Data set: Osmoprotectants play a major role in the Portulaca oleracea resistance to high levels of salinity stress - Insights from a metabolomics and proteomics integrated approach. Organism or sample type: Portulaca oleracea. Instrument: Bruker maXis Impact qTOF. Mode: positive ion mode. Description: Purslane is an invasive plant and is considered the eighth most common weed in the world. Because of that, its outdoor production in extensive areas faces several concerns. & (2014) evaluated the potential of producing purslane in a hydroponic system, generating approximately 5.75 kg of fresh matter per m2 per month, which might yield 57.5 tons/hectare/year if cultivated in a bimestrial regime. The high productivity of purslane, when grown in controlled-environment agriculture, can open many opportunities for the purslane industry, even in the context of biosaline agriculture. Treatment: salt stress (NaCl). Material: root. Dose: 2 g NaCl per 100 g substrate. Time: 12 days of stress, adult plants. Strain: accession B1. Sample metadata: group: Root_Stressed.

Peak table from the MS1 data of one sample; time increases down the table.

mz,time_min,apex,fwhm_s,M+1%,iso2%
954.684,6.58,8.9e2,6,-,-
817.259,6.59,8.6e2,6,-,-
894.315,6.60,1.4e3,7,-,-
836.273,6.60,9.6e2,26,-,-
468.391,6.60,8.8e2,10,-,-
664.465,6.60,8.4e2,9,-,-
972.040,6.60,7.7e2,12,-,-
295.300,6.60,7.4e2,7,-,-
345.137,6.61,1.2e3,3,-,-
565.421,6.61,9.9e2,7,-,-
495.831,6.61,9.8e2,11,-,-
984.705,6.61,8.2e2,7,-,-
700.509,6.61,7.8e2,5,-,-
1010.736,6.62,1.1e3,4,-,-
341.306,6.62,9.3e2,11,-,-
778.568,6.62,8.5e2,3,-,-
897.142,6.62,8.2e2,15,-,-
684.201,6.62,8.0e2,8,-,-
1041.743,6.62,7.1e2,7,-,-
913.664,6.63,1.1e3,23,-,-
581.396,6.63,1.0e3,18,-,-
1071.268,6.63,8.2e2,9,-,-
1100.286,6.63,8.0e2,7,-,-
308.195,6.63,7.2e2,3,-,-
1012.721,6.64,1.1e3,11,-,-
778.231,6.64,1.0e3,9,-,-
661.502,6.64,7.4e2,4,-,-
554.426,6.65,1.3e3,13,-,-
758.220,6.65,1.0e3,32,-,-
533.449,6.66,1.0e3,10,-,-
838.599,6.66,8.3e2,16,-,-
571.389,6.66,7.3e2,10,-,-
509.847,6.67,7.6e2,4,-,-
315.155,6.68,7.5e2,8,-,-
718.775,6.69,8.1e2,8,-,-
540.389,6.69,7.7e2,12,-,-
875.304,6.70,1.1e3,13,-,-
353.266,6.70,9.1e2,26,-,-
490.862,6.70,7.0e2,4,-,-
523.864,6.71,1.0e3,5,-,-
306.895,6.72,8.8e2,6,-,-
894.314,6.72,7.8e2,8,-,-
330.175,6.72,7.5e2,3,-,-
933.010,6.74,1.0e3,20,-,-
971.707,6.74,8.6e2,3,-,-
777.896,6.74,8.5e2,5,-,-
894.649,6.74,7.7e2,17,-,-
393.299,6.75,1.2e3,3,-,-
664.463,6.75,9.8e2,14,-,-
1010.733,6.75,7.4e2,3,-,-
752.037,6.76,8.8e2,13,-,-
991.052,6.76,8.0e2,22,95,-
623.030,6.76,8.0e2,7,-,-
781.057,6.77,8.8e2,6,-,-
810.078,6.77,8.4e2,4,-,-
952.692,6.77,8.1e2,8,-,-
360.323,6.77,7.6e2,4,-,-
723.607,6.77,7.4e2,11,-,-
642.801,6.78,9.3e2,7,-,-
438.380,6.78,7.8e2,13,-,-
506.855,6.78,7.1e2,5,-,-
797.914,6.79,8.6e2,5,-,-
797.579,6.79,1.3e3,31,-,-
739.871,6.79,9.9e2,22,-,-
308.193,6.79,8.5e2,9,-,-
489.807,6.79,7.6e2,6,-,-
433.332,6.79,7.2e2,11,-,-
1521.969,6.79,7.1e2,16,-,-
984.205,6.80,1.3e3,61,-,-
739.202,6.80,9.3e2,6,-,-
299.874,6.81,9.2e2,4,-,-
397.271,6.81,8.4e2,3,-,-
306.895,6.81,8.0e2,3,-,-
707.635,6.82,1.3e3,11,-,-
1029.745,6.83,1.1e3,21,-,-
315.156,6.83,8.3e2,4,-,-
1222.995,6.83,8.0e2,5,-,-
751.536,6.84,1.1e3,23,-,-
913.998,6.84,9.7e2,9,-,-
971.706,6.84,1.0e3,12,-,-
522.599,6.84,7.9e2,3,-,-
816.591,6.85,1.1e3,8,-,-
371.228,6.85,1.0e3,12,-,-
750.659,6.85,9.9e2,10,-,-
955.184,6.85,8.8e2,35,-,-
468.389,6.85,8.2e2,13,-,-
897.142,6.85,8.2e2,15,-,-
1070.767,6.85,7.3e2,6,-,-
431.242,6.86,9.6e2,49,-,-
550.628,6.86,8.4e2,3,-,-
913.663,6.86,8.1e2,10,-,-
776.820,6.86,7.3e2,4,-,-
728.677,6.87,1.2e3,8,-,-
926.164,6.87,8.1e2,30,-,-
1012.723,6.88,1.1e3,19,-,-
809.578,6.88,9.7e2,19,-,-
868.121,6.88,9.4e2,25,-,-
430.913,6.89,1.2e3,15,-,-
526.431,6.89,9.7e2,13,-,-
972.039,6.89,1.3e3,4,-,-
